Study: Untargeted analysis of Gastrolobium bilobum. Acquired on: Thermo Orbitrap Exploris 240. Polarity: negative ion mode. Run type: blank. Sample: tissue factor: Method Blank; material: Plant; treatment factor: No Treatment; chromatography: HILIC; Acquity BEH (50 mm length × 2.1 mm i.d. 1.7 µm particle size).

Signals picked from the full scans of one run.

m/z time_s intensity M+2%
100.934 2 1.1e6 -
91.004 2 4.4e7 -
61.988 2 2.9e6 -
61.988 3 2.9e6 -
112.986 3 2.0e6 -
100.934 3 1.1e6 -
92.007 3 1.0e6 -
91.004 4 4.4e7 -
61.988 5 2.7e6 -
112.986 6 1.9e6 -
61.988 6 2.8e6 -
92.007 6 1.0e6 -
91.004 6 4.2e7 -
91.004 8 4.2e7 1
129.936 9 4.2e5 -
527.447 9 2.7e6 8
543.442 9 3.2e5 -
335.891 9 3.0e5 12
587.382 9 2.5e6 10
586.374 9 4.2e5 -
507.122 9 6.3e5 27
339.233 9 2.5e5 -
112.986 9 4.8e6 -
233.155 9 2.3e6 -
487.379 9 7.2e5 -
129.976 9 5.7e5 -
250.145 9 4.5e5 -
220.147 9 3.0e5 -
489.396 9 2.6e5 -
61.988 9 1.1e7 -
194.906 9 6.3e5 -
365.216 10 8.7e6 3
381.211 10 2.4e6 5
603.377 10 7.4e5 -
299.919 10 4.4e5 -
489.278 10 3.4e5 51
112.986 10 4.2e6 1
567.391 10 3.1e6 9
235.926 10 1.0e6 -
283.098 10 8.8e5 -
